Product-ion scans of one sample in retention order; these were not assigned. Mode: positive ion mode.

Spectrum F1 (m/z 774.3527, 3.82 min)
| m/z | rel. int. |
|---|---|
| 86.096 | 12 |
| 120.082 | 7 |
| 136.079 | 6 |
| 158.045 | 7 |
| 183.109 | 8 |
| 187.149 | 9 |
| 215.131 | 8 |
| 229.131 | 9 |
| 229.158 | 7 |
| 231.061 | 20 |
| 242.150 | 16 |
| 263.137 | 7 |
| 273.070 | 18 |
| 300.155 | 8 |
| 331.168 | 7 |
| 342.092 | 8 |
| 360.098 | 6 |
| 369.192 | 8 |
| 388.099 | 100 |
| 389.101 | 7 |
| 390.102 | 8 |
| 415.221 | 7 |
| 425.187 | 6 |
| 473.184 | 34 |
| 474.186 | 11 |
| 493.204 | 7 |
| 501.181 | 68 |
| 502.179 | 18 |
| 532.214 | 8 |
| 572.211 | 43 |
| 573.221 | 13 |
| 573.259 | 7 |
| 614.221 | 6 |
| 643.258 | 13 |
| 768.336 | 7 |
| 774.364 | 8 |

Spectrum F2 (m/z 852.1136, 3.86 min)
| m/z | rel. int. |
|---|---|
| 399.235 | 7 |
| 429.239 | 8 |
| 527.280 | 8 |
| 538.285 | 11 |
| 567.185 | 7 |
| 598.191 | 8 |
| 687.068 | 8 |
| 735.377 | 9 |
| 770.724 | 9 |
| 775.664 | 7 |
| 776.276 | 7 |
| 796.966 | 7 |
| 807.499 | 7 |
| 807.989 | 17 |
| 809.905 | 7 |
| 836.930 | 10 |
| 841.615 | 7 |
| 843.121 | 16 |
| 843.349 | 12 |
| 843.398 | 35 |
| 843.626 | 39 |
| 843.864 | 29 |
| 843.939 | 8 |
| 844.126 | 26 |
| 844.378 | 17 |
| 844.622 | 10 |
| 844.893 | 7 |
| 848.392 | 11 |
| 848.876 | 12 |
| 849.110 | 8 |
| 849.390 | 14 |
| 850.374 | 8 |
| 850.430 | 13 |
| 852.117 | 100 |

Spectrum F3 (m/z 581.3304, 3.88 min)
| m/z | rel. int. |
|---|---|
| 84.082 | 5 |
| 86.097 | 11 |
| 102.054 | 5 |
| 120.080 | 5 |
| 129.103 | 14 |
| 130.102 | 4 |
| 155.081 | 4 |
| 159.094 | 4 |
| 175.086 | 5 |
| 186.122 | 4 |
| 187.106 | 5 |
| 226.120 | 11 |
| 233.149 | 14 |
| 247.109 | 4 |
| 258.150 | 4 |
| 267.181 | 4 |
| 386.172 | 4 |
| 436.296 | 5 |
| 451.178 | 4 |
| 491.728 | 5 |
| 498.280 | 6 |
| 511.361 | 6 |
| 515.226 | 4 |
| 517.330 | 7 |
| 528.639 | 10 |
| 537.622 | 5 |
| 547.779 | 5 |
| 548.278 | 5 |
| 550.360 | 5 |
| 556.791 | 9 |
| 557.283 | 6 |
| 566.326 | 4 |
| 575.660 | 4 |
| 579.741 | 5 |
| 579.774 | 6 |
| 581.331 | 100 |

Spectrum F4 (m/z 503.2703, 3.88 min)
| m/z | rel. int. |
|---|---|
| 86.098 | 22 |
| 120.083 | 18 |
| 129.104 | 21 |
| 136.077 | 25 |
| 141.102 | 19 |
| 155.083 | 16 |
| 185.057 | 14 |
| 201.123 | 100 |
| 214.120 | 42 |
| 215.134 | 27 |
| 226.157 | 14 |
| 229.118 | 14 |
| 229.156 | 14 |
| 230.080 | 29 |
| 230.115 | 23 |
| 231.175 | 14 |
| 242.149 | 32 |
| 243.133 | 14 |
| 259.068 | 15 |
| 281.117 | 16 |
| 302.152 | 15 |
| 318.182 | 17 |
| 329.146 | 71 |
| 341.221 | 17 |
| 417.244 | 23 |
| 428.123 | 15 |
| 430.712 | 15 |
| 451.227 | 19 |
| 466.778 | 19 |
| 476.239 | 15 |
| 484.744 | 16 |
| 501.606 | 14 |

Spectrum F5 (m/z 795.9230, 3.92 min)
| m/z | rel. int. |
|---|---|
| 186.120 | 9 |
| 187.115 | 9 |
| 201.122 | 10 |
| 204.085 | 10 |
| 215.138 | 9 |
| 229.154 | 70 |
| 230.158 | 9 |
| 263.140 | 30 |
| 266.151 | 10 |
| 289.190 | 10 |
| 297.167 | 11 |
| 315.164 | 10 |
| 323.167 | 12 |
| 415.225 | 10 |
| 417.230 | 9 |
| 443.185 | 12 |
| 475.244 | 12 |
| 517.270 | 10 |
| 558.240 | 9 |
| 559.241 | 20 |
| 585.304 | 50 |
| 586.339 | 9 |
| 601.333 | 10 |
| 657.350 | 10 |
| 659.861 | 9 |
| 664.848 | 13 |
| 665.351 | 15 |
| 666.357 | 9 |
| 679.275 | 13 |
| 702.631 | 9 |
| 739.087 | 10 |
| 739.830 | 9 |
| 793.428 | 22 |
| 793.921 | 11 |
| 794.413 | 24 |
| 795.918 | 100 |

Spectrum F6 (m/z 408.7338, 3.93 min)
| m/z | rel. int. |
|---|---|
| 118.063 | 11 |
| 120.080 | 43 |
| 121.085 | 11 |
| 126.054 | 10 |
| 129.070 | 11 |
| 142.103 | 11 |
| 159.090 | 14 |
| 172.108 | 11 |
| 200.007 | 10 |
| 201.127 | 28 |
| 203.104 | 10 |
| 205.121 | 13 |
| 211.143 | 11 |
| 212.139 | 17 |
| 215.142 | 14 |
| 217.133 | 13 |
| 225.095 | 10 |
| 225.122 | 12 |
| 229.120 | 24 |
| 237.138 | 11 |
| 255.149 | 20 |
| 263.137 | 100 |
| 282.113 | 10 |
| 284.163 | 10 |
| 324.134 | 12 |
| 325.219 | 10 |
| 331.170 | 11 |
| 333.189 | 17 |
| 343.210 | 10 |
| 344.138 | 10 |
| 351.198 | 16 |
| 368.228 | 29 |
| 369.224 | 11 |
| 385.196 | 10 |
| 402.219 | 16 |
| 403.230 | 10 |

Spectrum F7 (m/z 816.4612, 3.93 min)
| m/z | rel. int. |
|---|---|
| 120.080 | 14 |
| 129.102 | 20 |
| 159.093 | 14 |
| 171.112 | 12 |
| 182.079 | 11 |
| 197.130 | 17 |
| 199.183 | 11 |
| 201.123 | 13 |
| 226.116 | 13 |
| 228.143 | 11 |
| 229.153 | 24 |
| 300.175 | 11 |
| 302.169 | 27 |
| 315.167 | 11 |
| 342.208 | 13 |
| 358.158 | 17 |
| 359.164 | 17 |
| 368.228 | 20 |
| 473.250 | 12 |
| 515.291 | 38 |
| 541.364 | 11 |
| 558.276 | 13 |
| 573.341 | 12 |
| 587.329 | 13 |
| 596.312 | 16 |
| 600.290 | 17 |
| 614.326 | 14 |
| 697.414 | 11 |
| 699.360 | 11 |
| 727.415 | 12 |
| 773.460 | 19 |
| 774.445 | 11 |
| 799.447 | 12 |
| 800.453 | 18 |
| 813.929 | 12 |
| 816.457 | 100 |

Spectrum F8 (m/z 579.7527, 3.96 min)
| m/z | rel. int. |
|---|---|
| 120.082 | 14 |
| 136.078 | 6 |
| 150.055 | 7 |
| 159.092 | 13 |
| 199.179 | 11 |
| 201.121 | 8 |
| 203.149 | 7 |
| 215.136 | 8 |
| 217.075 | 8 |
| 219.153 | 24 |
| 229.119 | 9 |
| 229.156 | 6 |
| 240.141 | 6 |
| 263.141 | 8 |
| 298.130 | 5 |
| 305.173 | 6 |
| 319.185 | 6 |
| 380.150 | 6 |
| 390.177 | 7 |
| 409.156 | 6 |
| 410.753 | 6 |
| 446.152 | 6 |
| 450.668 | 12 |
| 451.174 | 11 |
| 464.672 | 11 |
| 473.671 | 12 |
| 498.297 | 6 |
| 511.624 | 5 |
| 512.229 | 6 |
| 514.713 | 7 |
| 523.216 | 22 |
| 523.711 | 18 |
| 576.366 | 13 |
| 576.855 | 17 |
| 577.359 | 11 |
| 579.749 | 100 |

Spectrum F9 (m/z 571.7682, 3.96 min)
| m/z | rel. int. |
|---|---|
| 86.096 | 11 |
| 120.078 | 21 |
| 201.120 | 22 |
| 205.092 | 17 |
| 213.156 | 12 |
| 215.137 | 16 |
| 217.132 | 16 |
| 223.108 | 100 |
| 224.109 | 23 |
| 229.154 | 15 |
| 231.168 | 16 |
| 251.101 | 47 |
| 275.150 | 11 |
| 287.132 | 14 |
| 301.124 | 15 |
| 314.208 | 11 |
| 318.178 | 12 |
| 325.163 | 12 |
| 342.191 | 13 |
| 354.156 | 11 |
| 380.142 | 35 |
| 398.164 | 13 |
| 403.133 | 11 |
| 411.325 | 11 |
| 424.200 | 11 |
| 456.688 | 16 |
| 466.242 | 13 |
| 471.106 | 11 |
| 477.194 | 11 |
| 493.234 | 21 |
| 497.268 | 18 |
| 497.590 | 12 |
| 547.282 | 11 |
| 563.324 | 14 |
| 569.356 | 11 |
| 571.771 | 33 |

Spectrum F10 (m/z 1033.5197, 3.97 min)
| m/z | rel. int. |
|---|---|
| 148.064 | 6 |
| 230.129 | 6 |
| 274.081 | 6 |
| 292.211 | 6 |
| 373.139 | 9 |
| 398.166 | 12 |
| 473.294 | 6 |
| 560.189 | 8 |
| 560.711 | 7 |
| 562.236 | 6 |
| 572.294 | 6 |
| 585.205 | 6 |
| 610.282 | 7 |
| 628.324 | 54 |
| 629.321 | 24 |
| 654.081 | 7 |
| 657.334 | 6 |
| 701.332 | 10 |
| 741.406 | 15 |
| 742.411 | 9 |
| 767.415 | 6 |
| 797.181 | 8 |
| 803.359 | 9 |
| 804.351 | 8 |
| 804.403 | 8 |
| 864.462 | 7 |
| 876.373 | 7 |
| 902.420 | 21 |
| 903.440 | 16 |
| 904.420 | 11 |
| 904.473 | 7 |
| 943.423 | 9 |
| 989.320 | 7 |
| 1004.986 | 6 |
| 1026.495 | 7 |
| 1033.527 | 100 |

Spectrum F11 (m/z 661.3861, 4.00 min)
| m/z | rel. int. |
|---|---|
| 101.070 | 8 |
| 110.071 | 8 |
| 120.083 | 28 |
| 129.102 | 10 |
| 159.096 | 12 |
| 171.114 | 20 |
| 173.126 | 12 |
| 185.095 | 25 |
| 186.091 | 9 |
| 201.121 | 14 |
| 206.100 | 10 |
| 211.145 | 9 |
| 213.107 | 9 |
| 215.139 | 41 |
| 216.139 | 15 |
| 219.147 | 20 |
| 228.106 | 8 |
| 230.123 | 10 |
| 231.169 | 16 |
| 247.140 | 13 |
| 263.134 | 16 |
| 280.164 | 30 |
| 281.164 | 8 |
| 298.178 | 37 |
| 299.171 | 37 |
| 300.169 | 10 |
| 362.206 | 12 |
| 380.196 | 8 |
| 398.245 | 12 |
| 413.209 | 10 |
| 415.253 | 100 |
| 416.257 | 25 |
| 429.271 | 9 |
| 528.236 | 8 |
| 544.304 | 8 |
| 659.743 | 8 |

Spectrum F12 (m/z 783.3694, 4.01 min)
| m/z | rel. int. |
|---|---|
| 86.097 | 14 |
| 120.080 | 15 |
| 129.099 | 17 |
| 183.147 | 24 |
| 193.099 | 20 |
| 194.079 | 11 |
| 201.122 | 14 |
| 211.146 | 35 |
| 215.136 | 21 |
| 229.119 | 12 |
| 243.131 | 15 |
| 252.133 | 12 |
| 258.159 | 13 |
| 279.129 | 22 |
| 296.170 | 13 |
| 302.143 | 12 |
| 326.177 | 23 |
| 343.166 | 14 |
| 369.140 | 100 |
| 370.138 | 12 |
| 378.159 | 15 |
| 415.232 | 80 |
| 416.232 | 36 |
| 438.243 | 11 |
| 446.156 | 12 |
| 451.552 | 12 |
| 466.192 | 46 |
| 509.230 | 14 |
| 551.276 | 40 |
| 579.276 | 24 |
| 638.629 | 11 |
| 674.197 | 16 |
| 694.388 | 11 |
| 716.376 | 14 |
| 717.041 | 12 |
| 736.404 | 13 |

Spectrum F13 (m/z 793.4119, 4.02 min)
| m/z | rel. int. |
|---|---|
| 120.081 | 24 |
| 132.100 | 16 |
| 167.113 | 16 |
| 201.125 | 38 |
| 229.116 | 51 |
| 229.153 | 30 |
| 230.120 | 16 |
| 243.112 | 39 |
| 249.123 | 18 |
| 269.121 | 30 |
| 272.160 | 19 |
| 277.117 | 100 |
| 289.189 | 45 |
| 290.201 | 15 |
| 302.137 | 26 |
| 303.139 | 16 |
| 376.188 | 69 |
| 383.195 | 14 |
| 401.199 | 20 |
| 417.174 | 33 |
| 418.183 | 18 |
| 418.236 | 14 |
| 505.231 | 86 |
| 506.241 | 15 |
| 529.307 | 16 |
| 542.241 | 15 |
| 548.267 | 33 |
| 565.283 | 14 |
| 565.316 | 19 |
| 645.282 | 60 |
| 646.294 | 23 |
| 662.315 | 27 |
| 677.369 | 20 |
| 776.379 | 21 |
| 790.448 | 18 |
| 793.407 | 55 |

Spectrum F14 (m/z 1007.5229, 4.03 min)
| m/z | rel. int. |
|---|---|
| 263.137 | 39 |
| 274.104 | 8 |
| 396.230 | 7 |
| 453.260 | 8 |
| 454.030 | 7 |
| 488.248 | 11 |
| 516.330 | 16 |
| 579.323 | 9 |
| 585.303 | 100 |
| 586.309 | 18 |
| 619.290 | 8 |
| 622.278 | 8 |
| 656.381 | 9 |
| 657.334 | 8 |
| 714.888 | 10 |
| 776.793 | 8 |
| 824.395 | 7 |
| 825.493 | 8 |
| 849.653 | 8 |
| 854.931 | 8 |
| 887.269 | 7 |
| 896.444 | 17 |
| 897.427 | 14 |
| 898.481 | 7 |
| 910.273 | 7 |
| 911.434 | 7 |
| 984.058 | 8 |
| 984.222 | 9 |
| 989.928 | 8 |
| 1003.198 | 8 |
| 1003.399 | 8 |
| 1003.521 | 8 |
| 1004.914 | 8 |
| 1005.425 | 10 |
| 1005.581 | 12 |
| 1007.514 | 57 |

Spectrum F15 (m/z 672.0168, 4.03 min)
| m/z | rel. int. |
|---|---|
| 166.084 | 7 |
| 212.139 | 5 |
| 213.087 | 6 |
| 229.153 | 12 |
| 231.165 | 9 |
| 243.148 | 5 |
| 252.136 | 7 |
| 263.099 | 10 |
| 263.139 | 100 |
| 264.139 | 9 |
| 270.190 | 6 |
| 290.164 | 7 |
| 323.172 | 22 |
| 324.173 | 8 |
| 357.175 | 9 |
| 384.253 | 6 |
| 394.233 | 7 |
| 407.685 | 5 |
| 428.182 | 6 |
| 428.245 | 6 |
| 443.276 | 6 |
| 448.714 | 7 |
| 457.247 | 5 |
| 471.280 | 5 |
| 476.253 | 6 |
| 497.240 | 6 |
| 497.745 | 5 |
| 505.253 | 5 |
| 533.310 | 7 |
| 544.274 | 5 |
| 546.243 | 5 |
| 585.297 | 8 |
| 633.103 | 5 |
| 659.853 | 5 |
| 669.322 | 17 |
| 670.328 | 8 |

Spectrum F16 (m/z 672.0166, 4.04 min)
| m/z | rel. int. |
|---|---|
| 136.073 | 8 |
| 212.138 | 18 |
| 215.146 | 6 |
| 216.147 | 6 |
| 229.158 | 7 |
| 233.159 | 7 |
| 242.155 | 8 |
| 263.138 | 100 |
| 264.141 | 13 |
| 295.175 | 16 |
| 301.173 | 6 |
| 302.168 | 6 |
| 315.168 | 6 |
| 323.172 | 55 |
| 324.171 | 13 |
| 325.178 | 8 |
| 374.167 | 7 |
| 394.196 | 6 |
| 435.224 | 6 |
| 436.255 | 6 |
| 442.261 | 6 |
| 443.262 | 6 |
| 448.717 | 6 |
| 449.228 | 7 |
| 477.245 | 8 |
| 497.240 | 11 |
| 533.303 | 9 |
| 536.295 | 6 |
| 579.296 | 7 |
| 585.300 | 8 |
| 586.309 | 9 |
| 636.318 | 8 |
| 669.112 | 6 |
| 669.345 | 6 |
| 670.094 | 6 |
| 670.285 | 12 |

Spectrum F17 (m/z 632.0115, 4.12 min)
| m/z | rel. int. |
|---|---|
| 99.055 | 5 |
| 115.085 | 5 |
| 129.100 | 12 |
| 135.055 | 7 |
| 147.118 | 10 |
| 159.093 | 6 |
| 205.096 | 5 |
| 215.133 | 7 |
| 219.112 | 8 |
| 229.156 | 15 |
| 239.114 | 6 |
| 247.079 | 5 |
| 249.157 | 6 |
| 263.137 | 7 |
| 286.149 | 7 |
| 342.237 | 6 |
| 357.176 | 6 |
| 465.129 | 5 |
| 480.249 | 6 |
| 490.685 | 6 |
| 497.264 | 5 |
| 498.311 | 6 |
| 511.249 | 7 |
| 518.281 | 7 |
| 534.326 | 5 |
| 538.214 | 7 |
| 555.295 | 6 |
| 569.494 | 7 |
| 622.311 | 6 |
| 624.039 | 6 |
| 624.801 | 6 |
| 629.327 | 9 |
| 630.413 | 6 |
| 632.013 | 100 |

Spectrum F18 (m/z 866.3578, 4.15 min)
| m/z | rel. int. |
|---|---|
| 110.076 | 13 |
| 171.063 | 12 |
| 199.108 | 18 |
| 201.130 | 14 |
| 227.105 | 100 |
| 228.101 | 18 |
| 258.100 | 11 |
| 266.043 | 11 |
| 302.145 | 14 |
| 313.155 | 34 |
| 328.166 | 17 |
| 374.168 | 29 |
| 407.162 | 16 |
| 408.229 | 11 |
| 425.165 | 29 |
| 481.212 | 11 |
| 512.313 | 11 |
| 521.229 | 17 |
| 539.244 | 36 |
| 540.269 | 22 |
| 545.114 | 12 |
| 554.209 | 79 |
| 556.210 | 14 |
| 645.352 | 12 |
| 701.280 | 32 |
| 702.285 | 14 |
| 748.072 | 14 |
| 848.346 | 15 |
| 853.545 | 13 |
| 860.643 | 11 |
| 860.886 | 30 |
| 861.146 | 20 |
| 862.135 | 13 |
| 863.864 | 20 |
| 864.434 | 29 |
| 864.731 | 11 |

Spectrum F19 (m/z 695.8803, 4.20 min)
| m/z | rel. int. |
|---|---|
| 86.099 | 20 |
| 120.081 | 12 |
| 129.100 | 21 |
| 136.073 | 17 |
| 166.084 | 12 |
| 215.139 | 21 |
| 233.166 | 14 |
| 258.109 | 75 |
| 259.114 | 13 |
| 263.135 | 11 |
| 265.154 | 33 |
| 266.154 | 10 |
| 311.166 | 14 |
| 329.180 | 24 |
| 339.163 | 10 |
| 357.175 | 100 |
| 358.180 | 12 |
| 393.246 | 35 |
| 428.217 | 61 |
| 429.208 | 14 |
| 470.260 | 18 |
| 483.244 | 10 |
| 506.324 | 17 |
| 513.800 | 11 |
| 527.278 | 48 |
| 529.249 | 11 |
| 563.810 | 30 |
| 564.305 | 24 |
| 564.817 | 20 |
| 601.326 | 11 |
| 613.346 | 36 |
| 614.311 | 10 |
| 614.382 | 11 |
| 642.352 | 10 |
| 693.354 | 10 |
| 694.317 | 10 |

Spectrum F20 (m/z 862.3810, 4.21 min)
| m/z | rel. int. |
|---|---|
| 471.277 | 2 |
| 585.185 | 3 |
| 856.109 | 3 |
| 857.132 | 2 |
| 860.076 | 2 |
| 860.359 | 3 |
| 860.497 | 2 |
| 860.624 | 60 |
| 860.875 | 100 |
| 862.377 | 11 |

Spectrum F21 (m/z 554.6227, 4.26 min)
| m/z | rel. int. |
|---|---|
| 120.079 | 47 |
| 141.065 | 11 |
| 165.104 | 41 |
| 166.084 | 23 |
| 184.070 | 17 |
| 185.055 | 17 |
| 185.127 | 10 |
| 199.177 | 11 |
| 201.121 | 13 |
| 202.083 | 25 |
| 212.060 | 12 |
| 213.046 | 10 |
| 227.111 | 11 |
| 229.154 | 13 |
| 230.078 | 83 |
| 242.080 | 11 |
| 242.151 | 20 |
| 248.141 | 18 |
| 259.108 | 34 |
| 276.135 | 100 |
| 277.135 | 41 |
| 279.167 | 12 |
| 281.105 | 11 |
| 282.140 | 12 |
| 284.121 | 12 |
| 298.139 | 18 |
| 343.157 | 22 |
| 352.153 | 9 |
| 389.216 | 46 |
| 390.216 | 16 |
| 427.697 | 10 |
| 517.302 | 21 |
| 522.309 | 21 |
| 522.939 | 10 |
| 543.597 | 15 |
| 554.624 | 10 |

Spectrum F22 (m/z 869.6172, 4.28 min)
| m/z | rel. int. |
|---|---|
| 136.075 | 7 |
| 214.151 | 8 |
| 243.088 | 8 |
| 375.163 | 10 |
| 437.178 | 10 |
| 523.357 | 8 |
| 539.248 | 7 |
| 582.285 | 8 |
| 670.359 | 7 |
| 681.835 | 8 |
| 697.360 | 8 |
| 701.287 | 7 |
| 769.127 | 8 |
| 786.683 | 10 |
| 801.322 | 9 |
| 811.137 | 7 |
| 819.298 | 7 |
| 821.416 | 9 |
| 823.347 | 8 |
| 828.913 | 9 |
| 844.170 | 7 |
| 847.092 | 8 |
| 864.109 | 7 |
| 865.383 | 9 |
| 866.116 | 9 |
| 866.457 | 8 |
| 867.685 | 10 |
| 869.621 | 100 |

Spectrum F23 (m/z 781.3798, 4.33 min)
| m/z | rel. int. |
|---|---|
| 86.100 | 9 |
| 114.061 | 10 |
| 120.081 | 31 |
| 217.139 | 12 |
| 231.099 | 16 |
| 232.103 | 8 |
| 233.166 | 12 |
| 256.091 | 8 |
| 259.092 | 61 |
| 260.094 | 13 |
| 261.165 | 17 |
| 263.141 | 33 |
| 279.170 | 13 |
| 280.166 | 16 |
| 326.205 | 8 |
| 333.110 | 8 |
| 388.151 | 26 |
| 406.160 | 100 |
| 406.232 | 8 |
| 407.160 | 25 |
| 444.179 | 13 |
| 470.255 | 10 |
| 473.245 | 12 |
| 491.274 | 8 |
| 501.235 | 24 |
| 503.241 | 10 |
| 519.242 | 34 |
| 520.246 | 16 |
| 523.286 | 11 |
| 559.678 | 7 |
| 633.282 | 12 |
| 650.294 | 14 |
| 670.392 | 11 |
| 719.994 | 7 |
| 750.369 | 8 |
| 754.126 | 10 |

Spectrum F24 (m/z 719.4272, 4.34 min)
| m/z | rel. int. |
|---|---|
| 86.097 | 10 |
| 129.100 | 16 |
| 187.103 | 17 |
| 187.141 | 23 |
| 217.138 | 15 |
| 227.176 | 16 |
| 229.156 | 14 |
| 243.135 | 20 |
| 246.096 | 14 |
| 246.135 | 12 |
| 358.215 | 21 |
| 359.171 | 42 |
| 360.178 | 16 |
| 361.107 | 10 |
| 376.182 | 18 |
| 387.692 | 13 |
| 458.240 | 14 |
| 471.306 | 22 |
| 472.262 | 41 |
| 472.298 | 16 |
| 473.289 | 20 |
| 474.262 | 18 |
| 541.321 | 10 |
| 543.335 | 17 |
| 555.303 | 10 |
| 564.718 | 14 |
| 571.324 | 35 |
| 572.332 | 15 |
| 600.347 | 16 |
| 601.335 | 11 |
| 699.403 | 10 |
| 716.343 | 12 |
| 716.725 | 17 |
| 717.415 | 100 |
| 717.733 | 37 |
| 719.429 | 21 |

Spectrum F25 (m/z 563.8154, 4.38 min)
| m/z | rel. int. |
|---|---|
| 86.096 | 59 |
| 91.059 | 42 |
| 128.105 | 41 |
| 129.103 | 55 |
| 132.105 | 43 |
| 156.078 | 55 |
| 160.093 | 81 |
| 173.129 | 82 |
| 176.100 | 38 |
| 186.132 | 40 |
| 186.187 | 37 |
| 201.125 | 63 |
| 235.105 | 64 |
| 294.155 | 61 |
| 301.151 | 43 |
| 302.144 | 59 |
| 302.172 | 79 |
| 312.152 | 100 |
| 319.159 | 39 |
| 351.690 | 75 |
| 360.239 | 38 |
| 370.205 | 37 |
| 370.671 | 56 |
| 384.193 | 44 |
| 392.913 | 44 |
| 397.241 | 58 |
| 398.252 | 38 |
| 425.228 | 38 |
| 431.140 | 41 |
| 489.985 | 39 |
| 494.773 | 46 |
| 530.289 | 38 |
| 553.734 | 38 |
| 555.751 | 37 |
| 556.512 | 48 |
| 562.182 | 55 |

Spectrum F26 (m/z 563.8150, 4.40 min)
| m/z | rel. int. |
|---|---|
| 84.082 | 43 |
| 86.098 | 38 |
| 110.071 | 42 |
| 118.086 | 40 |
| 120.084 | 42 |
| 121.084 | 35 |
| 159.091 | 100 |
| 173.128 | 32 |
| 185.163 | 27 |
| 197.127 | 28 |
| 198.132 | 32 |
| 201.124 | 33 |
| 205.121 | 27 |
| 225.120 | 49 |
| 229.153 | 42 |
| 242.181 | 27 |
| 244.133 | 30 |
| 285.169 | 35 |
| 302.159 | 53 |
| 303.176 | 32 |
| 312.154 | 94 |
| 313.155 | 33 |
| 326.703 | 29 |
| 351.701 | 70 |
| 369.711 | 27 |
| 373.240 | 27 |
| 397.247 | 46 |
| 407.220 | 40 |
| 408.236 | 41 |
| 415.242 | 27 |
| 416.802 | 27 |
| 417.152 | 27 |
| 426.246 | 28 |
| 460.318 | 30 |
| 550.265 | 26 |

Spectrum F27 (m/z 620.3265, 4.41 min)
| m/z | rel. int. |
|---|---|
| 86.096 | 12 |
| 120.078 | 21 |
| 129.107 | 12 |
| 159.099 | 9 |
| 171.113 | 12 |
| 199.185 | 11 |
| 201.124 | 9 |
| 214.148 | 9 |
| 228.966 | 10 |
| 235.116 | 10 |
| 253.145 | 9 |
| 271.173 | 9 |
| 289.160 | 13 |
| 302.149 | 100 |
| 303.149 | 19 |
| 361.669 | 11 |
| 404.260 | 9 |
| 406.174 | 10 |
| 408.215 | 10 |
| 415.231 | 32 |
| 422.221 | 9 |
| 430.216 | 10 |
| 449.161 | 11 |
| 458.999 | 9 |
| 481.295 | 10 |
| 490.777 | 10 |
| 523.731 | 9 |
| 540.002 | 12 |
| 549.275 | 10 |
| 555.616 | 11 |
| 558.021 | 11 |
| 565.817 | 9 |
| 572.008 | 10 |
| 576.584 | 10 |
| 594.101 | 10 |
| 617.226 | 10 |

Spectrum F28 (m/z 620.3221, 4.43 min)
| m/z | rel. int. |
|---|---|
| 86.098 | 10 |
| 115.087 | 13 |
| 120.079 | 23 |
| 152.051 | 11 |
| 207.112 | 100 |
| 208.116 | 27 |
| 215.142 | 18 |
| 235.109 | 21 |
| 250.117 | 10 |
| 279.170 | 13 |
| 286.148 | 11 |
| 288.200 | 17 |
| 302.149 | 12 |
| 334.181 | 20 |
| 336.183 | 10 |
| 376.195 | 10 |
| 391.100 | 11 |
| 433.000 | 10 |
| 455.291 | 10 |
| 469.083 | 10 |
| 486.233 | 10 |
| 495.786 | 10 |
| 524.250 | 11 |
| 540.008 | 12 |
| 543.797 | 11 |
| 547.217 | 12 |
| 555.273 | 17 |
| 564.314 | 32 |
| 568.317 | 12 |
| 572.313 | 10 |
| 595.478 | 12 |
| 597.811 | 10 |
| 612.284 | 14 |
| 614.315 | 14 |
| 617.592 | 11 |

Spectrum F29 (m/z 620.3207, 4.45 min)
| m/z | rel. int. |
|---|---|
| 86.095 | 29 |
| 169.132 | 10 |
| 207.111 | 100 |
| 208.113 | 22 |
| 209.116 | 15 |
| 214.119 | 15 |
| 220.153 | 15 |
| 235.107 | 81 |
| 236.109 | 11 |
| 243.158 | 11 |
| 247.142 | 13 |
| 288.203 | 28 |
| 302.102 | 10 |
| 302.145 | 12 |
| 334.177 | 16 |
| 376.185 | 10 |
| 417.248 | 16 |
| 448.219 | 10 |
| 477.976 | 13 |
| 482.292 | 11 |
| 503.257 | 12 |
| 523.723 | 10 |
| 527.292 | 10 |
| 540.009 | 13 |
| 546.804 | 12 |
| 550.283 | 10 |
| 558.014 | 12 |
| 564.318 | 44 |
| 565.328 | 11 |
| 576.812 | 10 |
| 577.709 | 11 |
| 598.304 | 12 |
| 611.818 | 10 |
| 620.324 | 51 |

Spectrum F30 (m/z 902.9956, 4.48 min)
| m/z | rel. int. |
|---|---|
| 84.051 | 14 |
| 136.076 | 16 |
| 213.158 | 20 |
| 287.083 | 11 |
| 292.104 | 13 |
| 298.145 | 11 |
| 307.189 | 11 |
| 342.196 | 31 |
| 441.269 | 37 |
| 477.267 | 26 |
| 489.269 | 13 |
| 560.347 | 15 |
| 588.345 | 41 |
| 589.332 | 22 |
| 626.510 | 13 |
| 668.781 | 12 |
| 686.009 | 14 |
| 751.360 | 12 |
| 770.433 | 26 |
| 784.880 | 14 |
| 802.346 | 12 |
| 822.782 | 11 |
| 830.304 | 13 |
| 837.063 | 12 |
| 847.120 | 15 |
| 859.959 | 14 |
| 869.359 | 11 |
| 875.998 | 12 |
| 893.781 | 11 |
| 899.435 | 16 |
| 900.021 | 12 |
| 900.377 | 12 |
| 900.486 | 12 |
| 900.817 | 11 |
| 900.994 | 17 |
| 902.992 | 100 |

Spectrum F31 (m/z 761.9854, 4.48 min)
| m/z | rel. int. |
|---|---|
| 187.145 | 37 |
| 200.136 | 11 |
| 215.143 | 36 |
| 229.156 | 10 |
| 302.163 | 17 |
| 357.173 | 18 |
| 388.157 | 11 |
| 393.300 | 10 |
| 447.248 | 11 |
| 513.332 | 17 |
| 568.788 | 12 |
| 574.861 | 10 |
| 577.516 | 10 |
| 589.375 | 22 |
| 610.905 | 12 |
| 611.399 | 33 |
| 614.986 | 10 |
| 615.846 | 11 |
| 626.419 | 22 |
| 645.922 | 12 |
| 654.429 | 35 |
| 654.932 | 25 |
| 655.429 | 18 |
| 667.396 | 13 |
| 669.765 | 13 |
| 695.938 | 12 |
| 731.842 | 12 |
| 742.738 | 10 |
| 752.992 | 13 |
| 753.475 | 10 |
| 757.919 | 11 |
| 759.396 | 11 |
| 759.566 | 12 |
| 759.670 | 12 |
| 760.447 | 13 |
| 761.985 | 100 |

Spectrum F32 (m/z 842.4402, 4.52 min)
| m/z | rel. int. |
|---|---|
| 120.082 | 8 |
| 165.099 | 8 |
| 200.143 | 9 |
| 203.107 | 7 |
| 263.135 | 8 |
| 276.134 | 28 |
| 279.129 | 6 |
| 279.174 | 9 |
| 345.161 | 7 |
| 347.190 | 7 |
| 349.157 | 7 |
| 389.215 | 14 |
| 408.696 | 7 |
| 470.299 | 8 |
| 507.146 | 10 |
| 536.291 | 13 |
| 537.288 | 7 |
| 548.246 | 6 |
| 629.839 | 8 |
| 648.346 | 10 |
| 648.830 | 8 |
| 654.556 | 7 |
| 680.348 | 9 |
| 689.853 | 13 |
| 703.362 | 7 |
| 703.847 | 10 |
| 745.892 | 8 |
| 759.889 | 7 |
| 760.399 | 27 |
| 773.314 | 8 |
| 790.323 | 7 |
| 823.403 | 7 |
| 825.250 | 10 |
| 838.438 | 7 |
| 839.444 | 7 |
| 842.442 | 100 |

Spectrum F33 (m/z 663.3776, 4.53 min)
| m/z | rel. int. |
|---|---|
| 115.089 | 5 |
| 128.105 | 6 |
| 136.076 | 26 |
| 147.118 | 11 |
| 173.128 | 100 |
| 189.124 | 6 |
| 201.123 | 53 |
| 212.104 | 11 |
| 260.196 | 5 |
| 262.085 | 6 |
| 282.174 | 9 |
| 288.155 | 13 |
| 331.228 | 5 |
| 332.178 | 7 |
| 353.220 | 7 |
| 364.192 | 5 |
| 375.169 | 12 |
| 428.280 | 36 |
| 429.292 | 10 |
| 431.228 | 5 |
| 442.257 | 8 |
| 488.247 | 9 |
| 528.258 | 5 |
| 545.789 | 5 |
| 571.796 | 6 |
| 587.320 | 16 |
| 591.349 | 16 |
| 605.854 | 5 |
| 631.330 | 8 |
| 633.528 | 6 |
| 645.334 | 8 |
| 645.848 | 9 |
| 659.030 | 9 |
| 660.580 | 6 |

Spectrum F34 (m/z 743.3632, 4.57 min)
| m/z | rel. int. |
|---|---|
| 105.055 | 11 |
| 120.081 | 8 |
| 129.102 | 11 |
| 184.079 | 8 |
| 202.082 | 14 |
| 229.062 | 12 |
| 246.094 | 25 |
| 263.143 | 9 |
| 267.116 | 9 |
| 333.125 | 9 |
| 334.123 | 13 |
| 349.159 | 7 |
| 417.241 | 14 |
| 431.211 | 8 |
| 435.167 | 14 |
| 448.222 | 9 |
| 452.192 | 11 |
| 462.180 | 11 |
| 463.167 | 7 |
| 480.193 | 15 |
| 564.315 | 26 |
| 565.320 | 13 |
| 579.255 | 13 |
| 620.304 | 8 |
| 677.308 | 22 |
| 677.352 | 15 |
| 678.009 | 9 |
| 678.321 | 13 |
| 678.380 | 9 |
| 680.369 | 13 |
| 688.674 | 8 |
| 734.375 | 12 |
| 736.533 | 9 |
| 737.931 | 9 |
| 740.365 | 9 |
| 743.364 | 100 |

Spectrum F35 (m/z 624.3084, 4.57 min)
| m/z | rel. int. |
|---|---|
| 86.095 | 3 |
| 110.071 | 2 |
| 159.098 | 3 |
| 185.165 | 5 |
| 187.100 | 2 |
| 187.145 | 5 |
| 215.136 | 2 |
| 247.110 | 23 |
| 529.192 | 3 |
| 565.294 | 2 |
| 622.027 | 100 |

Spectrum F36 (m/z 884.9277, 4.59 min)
| m/z | rel. int. |
|---|---|
| 203.087 | 7 |
| 204.091 | 7 |
| 284.152 | 6 |
| 289.160 | 9 |
| 363.151 | 13 |
| 371.683 | 7 |
| 402.217 | 6 |
| 434.181 | 7 |
| 448.209 | 7 |
| 582.302 | 7 |
| 632.875 | 6 |
| 697.353 | 6 |
| 703.360 | 9 |
| 706.392 | 7 |
| 714.835 | 6 |
| 718.355 | 7 |
| 754.358 | 6 |
| 787.865 | 6 |
| 788.407 | 6 |
| 796.888 | 14 |
| 797.373 | 11 |
| 797.884 | 6 |
| 799.685 | 6 |
| 808.335 | 7 |
| 818.404 | 7 |
| 827.318 | 9 |
| 832.893 | 9 |
| 833.410 | 7 |
| 863.993 | 7 |
| 867.146 | 7 |
| 876.421 | 7 |
| 879.454 | 6 |
| 882.025 | 7 |
| 882.481 | 9 |
| 882.842 | 6 |
| 884.920 | 100 |

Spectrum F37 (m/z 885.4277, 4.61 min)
| m/z | rel. int. |
|---|---|
| 101.062 | 12 |
| 136.077 | 12 |
| 177.085 | 13 |
| 202.081 | 10 |
| 204.087 | 9 |
| 229.151 | 26 |
| 244.134 | 9 |
| 258.104 | 22 |
| 303.105 | 10 |
| 321.153 | 11 |
| 349.143 | 12 |
| 363.153 | 13 |
| 434.194 | 10 |
| 448.228 | 19 |
| 507.259 | 11 |
| 585.269 | 10 |
| 627.528 | 14 |
| 629.546 | 11 |
| 658.259 | 10 |
| 715.323 | 12 |
| 737.447 | 9 |
| 763.930 | 9 |
| 796.882 | 9 |
| 797.400 | 19 |
| 814.419 | 11 |
| 815.393 | 14 |
| 822.841 | 9 |
| 842.200 | 11 |
| 843.785 | 13 |
| 857.114 | 11 |
| 876.419 | 11 |
| 877.444 | 10 |
| 877.979 | 12 |
| 880.199 | 9 |
| 883.103 | 14 |
| 885.427 | 100 |

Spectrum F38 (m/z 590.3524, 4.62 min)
| m/z | rel. int. |
|---|---|
| 86.094 | 12 |
| 168.087 | 9 |
| 172.112 | 9 |
| 177.087 | 10 |
| 183.075 | 8 |
| 185.096 | 11 |
| 187.097 | 9 |
| 200.140 | 16 |
| 201.123 | 54 |
| 202.125 | 11 |
| 212.106 | 19 |
| 213.102 | 17 |
| 228.129 | 13 |
| 229.116 | 63 |
| 251.153 | 8 |
| 260.198 | 8 |
| 280.167 | 11 |
| 309.130 | 8 |
| 325.188 | 20 |
| 337.099 | 8 |
| 341.210 | 13 |
| 342.202 | 100 |
| 343.208 | 12 |
| 344.186 | 11 |
| 425.244 | 9 |
| 441.219 | 9 |
| 441.286 | 9 |
| 442.268 | 31 |
| 443.269 | 9 |
| 492.238 | 9 |
| 501.239 | 8 |
| 509.267 | 29 |
| 510.269 | 9 |
| 521.123 | 10 |
| 539.760 | 8 |
| 587.774 | 8 |

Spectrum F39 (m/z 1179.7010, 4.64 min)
| m/z | rel. int. |
|---|---|
| 343.192 | 7 |
| 358.106 | 6 |
| 397.189 | 7 |
| 442.264 | 19 |
| 510.321 | 6 |
| 555.336 | 6 |
| 675.242 | 6 |
| 720.391 | 9 |
| 720.434 | 11 |
| 738.441 | 30 |
| 738.844 | 6 |
| 739.433 | 47 |
| 740.443 | 20 |
| 864.435 | 7 |
| 872.849 | 6 |
| 941.563 | 7 |
| 944.797 | 7 |
| 971.337 | 5 |
| 1047.973 | 10 |
| 1053.925 | 7 |
| 1061.839 | 6 |
| 1090.911 | 6 |
| 1091.916 | 6 |
| 1092.340 | 6 |
| 1111.549 | 13 |
| 1116.991 | 6 |
| 1124.827 | 10 |
| 1126.342 | 8 |
| 1131.486 | 5 |
| 1177.537 | 7 |
| 1179.704 | 100 |

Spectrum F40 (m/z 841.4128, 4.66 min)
| m/z | rel. int. |
|---|---|
| 120.082 | 30 |
| 184.074 | 10 |
| 187.108 | 9 |
| 201.087 | 8 |
| 202.082 | 10 |
| 203.087 | 9 |
| 243.144 | 9 |
| 259.113 | 8 |
| 268.143 | 11 |
| 276.122 | 24 |
| 331.133 | 9 |
| 349.149 | 59 |
| 350.155 | 9 |
| 394.250 | 8 |
| 448.215 | 24 |
| 487.267 | 16 |
| 549.205 | 8 |
| 591.579 | 8 |
| 616.325 | 14 |
| 617.338 | 9 |
| 630.817 | 10 |
| 653.544 | 8 |
| 668.846 | 9 |
| 703.861 | 11 |
| 704.349 | 18 |
| 704.847 | 8 |
| 734.036 | 8 |
| 790.228 | 10 |
| 796.875 | 25 |
| 797.391 | 13 |
| 798.911 | 8 |
| 832.696 | 11 |
| 834.437 | 8 |
| 838.920 | 11 |
| 839.432 | 10 |
| 841.414 | 100 |

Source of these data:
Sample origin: Homo sapiens
MS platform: maXis
Study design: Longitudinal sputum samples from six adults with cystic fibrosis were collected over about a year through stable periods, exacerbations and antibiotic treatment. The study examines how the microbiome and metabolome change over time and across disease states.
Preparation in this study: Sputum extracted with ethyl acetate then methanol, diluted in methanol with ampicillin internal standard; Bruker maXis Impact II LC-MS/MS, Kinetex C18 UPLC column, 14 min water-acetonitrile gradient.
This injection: clinical group: cystic fibrosis; extract: ethyl acetate and methanol; material: sputum; method: Bruker maXis Impact II, C18 reversed-phase LC-MS/MS
Study: Longitudinal CF Sputum Samples
